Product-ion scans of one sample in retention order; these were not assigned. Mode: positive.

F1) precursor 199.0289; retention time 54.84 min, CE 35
66.9597 6
69.0368 13
78.9697 5
81.0529 13
83.0513 23
92.9391 9
95.0236 13
96.9861 25
100.0186 7
107.0392 12
109.0601 5
111.0647 12
114.1503 8
121.1124 12
125.1312 5
128.0316 8
157.9186 100
181.0712 10

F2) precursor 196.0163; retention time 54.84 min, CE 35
89.0000 4
94.9864 3
110.0717 5
124.0931 3
132.8512 3
138.0583 88
139.0989 9
149.0627 3
152.0540 5
153.0678 3
154.8783 100
161.1360 3
167.0283 3
168.0150 7
177.1653 12
178.0904 10
179.0741 3
180.0674 2

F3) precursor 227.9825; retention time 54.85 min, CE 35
70.9577 2
109.1177 2
113.9055 3
118.0442 2
121.0924 1
139.9443 3
143.9306 1
155.1479 2
166.0473 1
168.1678 2
170.0585 2
172.0103 3
184.1075 2
186.8703 100
207.2442 5
210.1768 11
211.1058 4

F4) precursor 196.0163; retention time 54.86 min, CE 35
109.9588 4
111.0001 5
119.1080 3
135.0746 4
137.1490 7
138.0923 100
139.0710 16
152.0742 11
153.1450 4
154.9722 98
159.1892 3
165.0655 3
167.9977 3
172.9096 4
177.1344 14
178.0788 16
180.9532 3
184.2193 10

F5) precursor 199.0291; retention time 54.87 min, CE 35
66.9752 6
69.0747 15
72.0680 6
81.0517 13
82.9690 25
85.9959 6
93.0239 13
95.0259 13
97.0241 25
100.1064 10
107.0543 13
111.0149 13
114.1378 7
121.1091 14
125.0269 6
128.1224 9
157.9031 100
181.0942 9

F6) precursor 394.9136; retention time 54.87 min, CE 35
133.0702 8
218.0102 6
251.0385 9
279.0853 6
283.2827 8
287.1223 7
292.9624 17
313.3483 9
327.9309 7
341.3762 6
346.0543 7
353.6849 25
358.3454 7
361.7372 7
367.3833 13
374.1902 9
376.3943 71
377.3306 100

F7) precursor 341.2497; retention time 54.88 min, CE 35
109.0156 4
121.0822 3
135.0648 4
137.0969 2
147.1209 3
149.1802 2
161.0519 6
173.0777 2
213.2669 2
217.2257 2
227.1794 2
283.2535 3
299.3329 4
300.1401 3
305.3032 6
312.3890 16
323.3142 100
324.3285 2

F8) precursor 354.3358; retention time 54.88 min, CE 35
308.3697 1
311.2783 1
313.1228 2
318.3200 2
326.4027 100
327.3793 1
336.2858 25
337.3766 5

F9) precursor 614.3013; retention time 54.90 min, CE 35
318.1895 13
353.1301 10
373.8356 12
428.3232 10
433.9305 14
477.4925 10
501.0010 15
550.0399 10
567.5578 44
568.2026 15
569.3646 22
573.0307 19
583.4583 19
590.5078 13
595.0045 10
596.1558 100
596.8916 22
597.5278 60

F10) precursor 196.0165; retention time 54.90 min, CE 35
81.0312 2
88.9219 2
95.0322 4
110.0477 3
124.1535 3
126.0034 2
132.9128 4
134.9789 2
137.9775 82
139.0937 9
154.9110 100
162.9939 3
165.1737 2
167.1953 4
168.1733 2
177.1594 11
178.1743 13
181.0823 2

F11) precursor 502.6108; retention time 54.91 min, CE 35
254.8725 9
314.1229 5
343.3989 5
346.0190 6
349.1398 7
360.0849 10
375.0279 6
402.1645 7
412.0087 6
456.0237 13
457.4935 8
467.1028 11
473.3822 8
474.5506 7
482.5851 9
485.0742 100
485.6999 8
496.9612 11

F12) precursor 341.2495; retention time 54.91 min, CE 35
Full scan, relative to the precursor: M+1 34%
109.0639 2
116.0724 3
120.9702 2
135.0508 3
147.1533 2
149.1000 2
161.0334 2
174.9571 3
188.9514 2
213.1921 2
227.0714 2
231.2502 3
245.2989 2
297.8755 2
299.0556 5
300.0238 3
305.2542 5
323.2588 100

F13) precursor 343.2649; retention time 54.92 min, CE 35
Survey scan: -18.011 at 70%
173.0231 1
282.3278 3
296.1340 2
302.0483 2
307.2986 3
325.3099 100

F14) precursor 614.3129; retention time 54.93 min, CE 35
250.8614 11
265.1662 15
286.9100 12
487.1772 10
503.6682 15
509.4855 16
536.0278 11
542.7089 14
567.0068 12
568.0432 14
568.8415 16
582.4753 15
586.8292 12
590.8570 17
595.4886 48
596.4766 100
597.4539 16
605.1649 10

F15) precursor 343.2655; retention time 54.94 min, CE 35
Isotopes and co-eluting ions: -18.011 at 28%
273.2476 2
301.3721 1
302.1220 2
307.2125 3
314.3883 49
315.3734 11
319.8966 1
325.3282 100
326.2930 2

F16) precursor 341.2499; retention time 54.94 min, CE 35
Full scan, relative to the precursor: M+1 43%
107.0584 3
116.0399 1
121.0455 5
135.1316 3
146.9265 2
161.1615 2
176.8800 2
182.7785 1
204.9534 2
213.2400 1
231.1525 2
247.2648 5
285.0571 2
295.2549 2
300.1332 3
305.3578 3
313.3558 4
323.2238 100

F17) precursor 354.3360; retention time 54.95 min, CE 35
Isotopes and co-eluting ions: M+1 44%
116.0032 1
197.2435 2
210.1419 1
221.0816 2
227.1879 3
266.0844 2
267.1968 2
269.2216 3
280.8835 2
296.3418 1
308.9980 2
309.8879 2
313.0352 13
314.0883 3
318.2921 4
330.9817 3
336.2567 100
337.3078 18

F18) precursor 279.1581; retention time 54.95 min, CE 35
95.1137 6
133.0458 7
148.9927 33
166.9838 22
193.0228 10
201.1433 4
204.9796 100
209.0869 4
219.0341 4
221.2405 22
223.1452 6
233.1147 5
234.9769 12
236.9452 7
237.9045 9
243.1640 5
251.1373 6
261.1094 46

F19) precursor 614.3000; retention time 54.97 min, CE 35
204.9839 9
286.9760 14
298.2558 12
307.2643 22
331.1939 12
335.6627 10
374.0613 7
447.4173 12
517.9620 6
529.7717 14
551.4454 10
563.6053 6
567.5292 28
568.1372 9
577.3155 7
595.0876 26
596.2098 100
597.2839 62

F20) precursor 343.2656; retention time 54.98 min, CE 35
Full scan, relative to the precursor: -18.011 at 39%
173.1291 1
269.1667 1
296.2921 2
297.2249 1
300.9646 1
301.9806 3
307.3748 3
325.3918 100

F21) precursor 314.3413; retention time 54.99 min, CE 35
270.0450 2
272.9111 8
291.1594 1
296.3611 100
297.1112 2

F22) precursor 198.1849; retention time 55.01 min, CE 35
67.0933 24
68.9277 58
78.9221 25
81.0183 66
83.0353 100
85.9552 17
93.1134 47
94.9862 51
97.1130 96
100.0437 43
106.9087 69
109.0794 22
111.1147 48
114.0723 37
121.0573 72
128.0887 35
156.9431 65
180.1311 49

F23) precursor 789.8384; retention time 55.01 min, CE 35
296.8024 26
369.2206 18
514.2416 33
601.2605 23
623.3937 30
653.8638 85
685.7984 20
730.5986 52
732.3679 36
736.0833 18
745.9952 33
753.2192 36
755.6769 52
760.9009 33
763.2014 87
771.3713 30
772.2556 100
787.0107 42

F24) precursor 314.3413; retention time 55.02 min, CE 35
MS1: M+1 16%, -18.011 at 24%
252.2943 1
258.0784 2
268.3288 2
273.0307 7
286.3593 48
291.0850 1
296.3495 100

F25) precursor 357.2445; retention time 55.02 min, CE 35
201.0934 2
202.0713 2
228.1352 2
263.1774 2
269.1986 1
285.0562 1
303.2714 1
311.3284 1
314.3710 9
316.2112 6
321.3275 11
329.3158 1
333.7389 2
334.3935 1
337.0563 1
338.3793 67
339.2875 100
340.3389 17

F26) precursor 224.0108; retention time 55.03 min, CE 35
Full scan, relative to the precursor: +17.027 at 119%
138.9034 2
142.1347 1
151.8575 9
153.1062 14
163.0647 2
165.0710 9
166.1540 1
167.0274 2
177.1327 2
182.0156 3
182.9822 100
187.1958 1
195.7652 2
200.7990 5
205.1559 6
206.1950 9
207.1863 30
208.1069 19

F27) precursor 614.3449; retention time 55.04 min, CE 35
177.1584 16
320.1411 12
415.3793 12
457.5262 11
459.4764 9
473.2916 20
490.1820 8
495.3087 8
509.2089 9
512.6264 11
570.4723 9
572.8837 12
577.8164 9
579.3034 15
592.5757 11
595.5602 35
596.1817 100
597.2275 19

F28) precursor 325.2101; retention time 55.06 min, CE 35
135.0823 1
171.2178 1
212.0154 4
212.9984 2
267.0527 2
268.2125 83
269.2325 100
279.2569 2
283.8152 3
307.1673 22
309.2053 1

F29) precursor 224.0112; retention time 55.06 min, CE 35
105.0217 2
127.8852 2
152.0477 8
153.0587 11
165.1113 5
178.1760 2
179.9049 2
182.9771 100
186.9687 1
194.8851 3
196.1316 1
200.9143 9
205.1794 6
206.0838 8
207.0749 30
208.1265 24
209.1336 3
210.0750 2

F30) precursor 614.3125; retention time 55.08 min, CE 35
221.1743 18
286.9981 21
369.2988 17
460.2623 17
462.4837 32
463.3438 39
494.1584 21
525.1044 23
544.6646 31
567.9541 24
570.8566 27
577.5203 16
578.4664 31
595.6349 98
596.4994 100
597.3758 38
604.8027 29
605.4172 22

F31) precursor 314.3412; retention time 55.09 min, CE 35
268.2186 4
270.3221 2
273.1426 3
291.0313 2
296.3464 100
297.2859 2
304.6962 2

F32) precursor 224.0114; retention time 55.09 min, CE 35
123.1154 2
152.0679 6
153.1165 10
153.9828 1
165.1207 7
167.1037 2
178.1577 3
180.0457 2
181.1482 2
182.8730 100
187.2417 2
200.8888 6
205.0733 9
206.0970 5
207.1811 27
208.0891 20
208.9612 2
210.0459 3

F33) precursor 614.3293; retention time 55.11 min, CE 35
294.1606 33
315.2511 36
430.4490 12
505.2723 15
509.2188 21
535.1480 26
551.5150 20
567.9865 46
572.5335 20
575.8802 14
579.0864 23
584.0744 13
592.2126 37
593.9576 18
596.1104 100
596.9429 56
597.6768 13
605.0798 21

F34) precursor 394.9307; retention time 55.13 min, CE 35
175.2013 4
199.2047 3
223.0720 5
227.2315 5
237.1246 6
255.0098 12
261.0353 3
283.0695 9
292.9673 6
307.2308 5
311.3425 4
352.1477 9
358.1893 5
359.3333 7
376.2382 33
377.3084 100
378.1535 5
385.6587 13

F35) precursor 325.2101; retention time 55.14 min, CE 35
122.8814 1
213.1952 2
247.2903 2
267.0046 1
268.1861 99
269.1633 100
278.9567 1
281.2568 1
284.0186 2
289.2762 1
297.1596 2
306.2410 1
307.2598 14

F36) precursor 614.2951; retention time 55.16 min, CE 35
235.1351 16
265.3332 13
270.1990 14
341.4163 16
345.1981 15
405.4236 16
479.0669 13
493.4044 16
500.4434 17
509.4952 22
567.5551 21
574.1174 14
595.7301 60
596.6799 100
597.4027 66
600.8023 15
605.3527 29
606.2772 16

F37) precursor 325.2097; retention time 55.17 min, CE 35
171.0759 1
212.1454 3
213.1936 3
247.1856 2
268.1608 78
269.1765 100
281.6966 1
283.7100 2
306.7222 5
307.3647 10

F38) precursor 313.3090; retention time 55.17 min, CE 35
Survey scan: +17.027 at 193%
95.0755 2
135.1294 3
139.0812 3
149.0778 2
163.1336 2
173.0589 2
187.1500 3
225.2307 2
253.2916 10
267.1794 9
269.2178 8
271.7137 11
277.2635 3
281.1982 6
285.2292 11
295.2222 100
296.1890 4
299.2835 2

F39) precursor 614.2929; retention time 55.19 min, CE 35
238.8839 10
315.3318 9
357.3563 8
415.4613 9
425.5197 9
430.9473 11
521.0851 22
525.3285 13
553.5007 8
570.0738 22
572.5903 11
573.9745 9
577.3026 11
578.4415 33
595.8267 100
596.5908 56
597.4843 34
600.0665 12

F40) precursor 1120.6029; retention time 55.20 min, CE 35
649.4069 36
862.9001 41
869.9280 77
890.2810 87
960.6991 54
990.1305 33
1067.3068 83
1073.9966 100
1100.2015 68

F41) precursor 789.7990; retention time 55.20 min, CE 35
243.7635 12
313.3495 41
331.9844 12
548.2885 21
595.7213 21
608.1642 37
631.7814 8
653.1923 21
675.9295 6
719.6716 10
725.3792 11
736.3150 43
747.6264 35
758.4108 68
766.1365 11
771.0760 32
772.4150 100
780.4690 22

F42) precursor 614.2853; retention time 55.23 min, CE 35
282.0980 8
323.1943 13
365.4412 16
380.3351 10
463.5000 17
512.2076 12
520.7874 10
534.1404 12
550.2685 12
568.2250 29
572.9034 8
586.1975 10
586.9327 10
595.1065 8
595.7584 100
596.7274 57
597.5821 22
608.8735 12

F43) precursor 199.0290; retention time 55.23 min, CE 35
69.0410 14
78.9825 7
81.0408 10
83.0875 21
93.0124 11
95.0920 11
97.0044 26
99.9731 8
106.9469 16
111.0568 11
114.0876 6
121.0292 12
124.9960 8
128.0560 8
158.0126 100
171.1657 5
180.1095 5
181.1124 11

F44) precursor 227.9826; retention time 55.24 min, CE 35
95.0055 1
109.0343 1
140.1474 1
170.9601 2
182.1868 1
185.9248 2
186.9325 100
193.0753 2
201.0813 1
207.1905 1
208.9964 3
210.0089 10
210.9906 1
218.8253 1

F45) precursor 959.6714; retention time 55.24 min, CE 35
555.1718 7
636.7119 5
681.4745 5
900.2918 16
904.2491 10
912.8992 16
924.0859 24
940.8716 100
942.2410 7

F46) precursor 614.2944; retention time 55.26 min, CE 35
273.3129 18
301.1153 11
377.3332 15
408.6659 13
459.5032 11
495.8085 18
510.3315 23
523.7106 18
557.1957 14
568.1443 12
569.2211 19
578.4150 17
587.7078 12
590.2747 13
595.1984 12
596.0635 100
596.7795 33
597.5640 51

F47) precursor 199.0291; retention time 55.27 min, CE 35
69.0122 17
79.0229 6
81.0028 13
82.9948 29
92.9628 12
95.0386 13
97.0308 22
100.0745 11
107.0918 16
109.0386 6
111.0030 11
114.0835 8
121.0969 14
125.1027 6
128.1088 7
157.9552 100
180.1215 6
181.1126 10

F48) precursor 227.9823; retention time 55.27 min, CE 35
121.1355 1
168.1706 2
170.0668 1
182.0119 2
186.9133 100
198.9714 1
199.9437 1
210.2166 12

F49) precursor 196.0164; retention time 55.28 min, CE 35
89.0228 4
111.0803 3
124.1134 5
133.9629 4
135.1650 3
138.0421 81
139.0644 9
149.0315 4
151.9534 10
152.8984 5
154.9728 100
161.1542 3
163.0396 4
173.1042 3
177.1476 8
178.2300 13
181.0075 4
186.8013 4

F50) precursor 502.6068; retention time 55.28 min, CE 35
233.9517 6
272.1326 6
371.2454 8
391.0235 9
414.4573 6
417.1115 11
425.9424 7
440.9973 8
457.9967 18
461.2371 11
466.9944 10
468.8503 11
479.0870 12
483.6611 18
484.4741 61
485.3642 100
488.2509 14
493.2878 7

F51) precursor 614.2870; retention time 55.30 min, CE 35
274.7233 14
287.0359 13
376.7475 8
390.4642 8
454.6630 23
484.2894 17
509.3608 21
521.2735 13
525.3205 11
554.8428 18
568.1468 12
576.9140 10
578.9786 11
591.5370 9
595.4011 22
596.3740 100
597.1741 19
597.9561 16

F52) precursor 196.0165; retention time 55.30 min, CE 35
88.9252 5
95.0184 2
110.0721 3
122.1032 2
133.1247 3
134.0350 1
134.9625 3
138.0077 74
139.1048 10
149.0993 3
150.0275 1
151.1228 3
152.0005 8
153.1172 4
154.9732 100
165.1781 2
172.9123 6
177.1055 7

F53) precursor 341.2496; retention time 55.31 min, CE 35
108.9680 2
121.0565 4
131.0632 1
135.0140 3
146.9914 2
161.0478 2
203.1880 2
245.2457 3
247.2026 6
283.1478 2
295.1776 2
298.2819 2
299.3615 3
305.2986 3
311.7712 3
313.3869 5
323.2800 100
326.0814 2

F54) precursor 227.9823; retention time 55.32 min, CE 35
98.1375 2
108.8793 2
113.0407 3
122.1382 2
127.0505 3
143.0330 2
155.9177 2
158.0613 2
169.1378 3
182.1077 5
184.2178 3
186.9554 100
191.1825 3
199.1974 2
200.2456 11
206.9810 4
210.2154 14
211.1657 4

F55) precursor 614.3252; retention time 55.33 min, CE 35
496.5394 26
506.8754 20
521.0106 27
531.3985 24
539.4752 36
547.6951 26
553.3539 18
556.2366 25
567.4805 53
568.4586 21
569.6673 17
578.5210 28
579.1957 16
584.4955 25
595.7897 74
596.4409 100
597.2889 68
605.4377 16

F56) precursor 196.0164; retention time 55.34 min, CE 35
84.0715 4
89.0175 4
109.9536 4
112.9572 2
122.1587 2
124.0130 4
132.9934 5
133.9562 3
134.9713 2
138.0376 95
139.0732 14
151.1094 8
151.9578 10
153.1037 4
155.0107 100
172.9662 7
177.0738 12
178.1315 14

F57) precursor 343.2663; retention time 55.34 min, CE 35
247.2891 1
302.1955 1
307.3676 3
324.3479 32
325.3279 100
326.2108 1

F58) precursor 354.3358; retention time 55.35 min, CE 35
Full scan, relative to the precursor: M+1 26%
266.8743 4
278.2202 1
279.3452 2
283.2857 2
294.1805 2
310.3882 1
312.2374 3
313.0521 13
313.9521 5
318.3263 9
319.3013 1
322.0131 2
324.2425 3
331.2589 5
335.1377 1
336.2874 100
337.2307 24
345.9330 2

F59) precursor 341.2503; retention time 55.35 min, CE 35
120.9958 3
130.9328 1
134.9816 2
147.0340 2
148.9844 2
161.1480 2
163.2060 1
175.1231 2
191.2042 1
205.1694 1
216.7503 1
231.1759 1
259.2187 1
271.1060 1
283.2692 2
300.1434 3
305.3291 4
323.2523 100

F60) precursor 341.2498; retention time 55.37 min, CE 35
108.9453 2
121.1223 2
135.1242 3
146.9071 1
149.1300 3
161.0605 2
175.0811 2
187.0229 1
267.3149 2
285.3441 3
296.3513 2
297.2083 2
305.3122 5
312.3787 10
313.3081 5
323.2684 100
325.0466 1
341.2527 1

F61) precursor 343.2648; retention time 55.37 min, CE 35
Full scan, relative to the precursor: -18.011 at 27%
108.9572 1
173.1564 1
282.3199 3
283.2704 1
287.1731 1
296.2046 2
297.2454 1
301.2253 1
302.0797 6
307.3180 5
314.3792 52
325.3891 100

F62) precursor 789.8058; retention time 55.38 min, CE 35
243.9746 12
351.2405 30
353.3917 12
490.4626 14
542.4281 13
551.4659 15
579.0103 28
605.3276 22
664.8549 26
675.4468 9
676.2612 15
736.7422 13
744.1849 38
745.7433 16
753.3389 44
753.9694 37
771.2798 10
772.2401 100

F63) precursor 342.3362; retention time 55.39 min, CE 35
225.7542 1
231.1818 2
286.1762 1
299.8370 3
301.1073 9
306.2895 3
318.8018 1
324.3476 100
325.2361 3
333.1072 1

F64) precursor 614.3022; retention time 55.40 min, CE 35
223.0288 15
296.0845 11
330.7363 12
375.2593 26
526.2921 9
542.9531 12
568.1621 15
571.7912 15
575.1626 13
578.1751 31
582.5345 9
584.2389 12
586.5499 10
588.0518 14
593.5214 15
595.4051 65
596.6290 100
597.6777 16

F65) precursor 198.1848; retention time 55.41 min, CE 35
69.0306 49
72.0347 18
80.9443 46
83.0712 100
92.9708 53
95.0500 45
96.9748 96
100.0253 33
107.0943 53
111.0624 41
114.1092 32
120.9572 69
125.1026 20
127.9577 30
156.1759 20
157.0371 40
163.1407 18
180.1094 33

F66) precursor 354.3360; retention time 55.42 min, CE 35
267.1344 1
310.3635 1
313.1908 3
319.2918 2
326.4070 100
336.2968 21
337.2206 2

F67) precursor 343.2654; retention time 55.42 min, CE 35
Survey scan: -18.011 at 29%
247.2483 1
297.1459 2
302.2512 3
307.2923 5
325.3839 100

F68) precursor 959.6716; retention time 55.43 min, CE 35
597.5798 68
636.7482 35
670.9073 53
705.1093 30
769.0604 34
778.8223 12
805.2667 37
817.3698 45
884.6985 96
913.0386 31
913.7042 100
916.3771 24
921.6498 59
923.1918 38
932.5524 55
941.7452 40

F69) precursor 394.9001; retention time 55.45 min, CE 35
144.9950 6
187.0836 6
213.1253 7
283.3005 7
296.7692 7
306.1321 8
324.3025 7
325.2639 7
335.1561 6
348.3055 6
352.3107 6
353.6719 6
358.1591 10
359.2503 8
366.6994 7
376.3809 63
377.3006 100
387.3092 7

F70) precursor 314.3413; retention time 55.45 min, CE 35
267.7780 1
273.1685 6
278.1360 2
286.3392 42
296.3154 100
297.2246 2

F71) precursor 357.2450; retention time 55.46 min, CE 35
122.9873 1
161.0724 2
171.0425 1
199.1142 1
245.2935 2
269.2016 2
297.3219 4
303.1293 1
310.1564 1
311.2380 1
313.8622 1
315.8583 9
321.2909 9
329.4023 2
330.1116 1
333.9153 1
338.4143 63
339.3063 100

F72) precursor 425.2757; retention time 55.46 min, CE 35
267.1490 7
281.2364 5
291.2389 7
329.6536 5
331.1237 5
343.1781 10
355.1282 5
361.3968 8
365.2696 15
379.6917 9
383.8626 19
384.4735 8
387.1600 5
389.4362 13
397.2290 15
406.3551 11
407.4080 100
409.8928 5

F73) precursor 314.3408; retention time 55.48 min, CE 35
268.2042 3
273.1579 6
286.3430 50
296.3696 100
297.0858 1

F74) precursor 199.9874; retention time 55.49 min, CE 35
83.1030 1
83.9798 2
129.0521 1
158.9620 100
182.0572 3

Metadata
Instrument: LTQ-FT (Thermo Fisher Scientific)
Run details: blank or medium control
Title: LC-MS analysis of parsley
